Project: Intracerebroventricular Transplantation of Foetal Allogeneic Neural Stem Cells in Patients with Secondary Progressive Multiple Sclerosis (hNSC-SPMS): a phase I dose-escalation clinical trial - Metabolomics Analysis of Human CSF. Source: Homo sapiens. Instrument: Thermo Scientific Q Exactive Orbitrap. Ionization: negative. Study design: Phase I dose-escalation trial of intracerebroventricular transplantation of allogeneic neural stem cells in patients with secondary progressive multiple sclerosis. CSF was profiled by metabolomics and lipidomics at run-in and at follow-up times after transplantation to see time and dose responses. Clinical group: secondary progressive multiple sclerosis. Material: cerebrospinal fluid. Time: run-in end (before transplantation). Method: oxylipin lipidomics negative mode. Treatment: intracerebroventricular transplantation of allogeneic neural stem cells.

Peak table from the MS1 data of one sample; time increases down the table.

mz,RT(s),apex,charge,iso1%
213.124,406,2.1e4,-,-
127.039,406,2.3e4,-,-
235.145,406,2.1e4,-,-
132.032,406,2.0e4,-,-
171.019,406,1.9e4,-,-
176.071,407,2.3e4,-,-
294.146,407,2.4e4,-,-
202.108,407,2.0e4,-,-
256.130,407,2.0e4,-,-
166.069,407,1.9e4,-,-
287.151,407,2.1e4,-,-
117.008,408,2.4e4,-,-
215.057,408,1.9e4,-,-
191.101,409,1.9e4,-,-
226.098,409,2.2e4,-,-
222.078,409,2.2e4,-,-
262.120,409,1.9e4,-,-
146.046,410,2.3e4,-,-
256.130,410,2.2e4,-,-
112.075,410,2.2e4,-,-
233.093,410,2.0e4,-,-
233.129,411,2.4e4,-,-
252.135,411,2.3e4,-,-
116.927,411,2.2e4,-,-
186.030,411,1.9e4,-,-
202.108,411,1.9e4,-,-
145.058,412,2.2e4,-,-
161.054,412,2.1e4,-,-
148.058,412,2.0e4,-,-
258.125,413,1.8e4,-,-
224.093,413,2.3e4,-,-
390.077,413,2.0e4,-,-
258.135,413,1.9e4,-,-
197.057,413,2.0e4,-,-
192.085,413,2.0e4,-,-
150.012,414,2.1e4,-,-
220.072,414,2.4e4,-,-
189.085,415,2.3e4,-,-
114.074,415,1.9e4,-,-
136.076,416,1.8e4,-,-
215.082,416,2.3e4,-,-
117.008,416,2.0e4,-,-
214.108,417,2.1e4,-,-
671.100,417,2.1e4,-,-
141.055,417,1.9e4,-,-
159.040,418,2.2e4,-,-
278.151,418,1.9e4,-,-
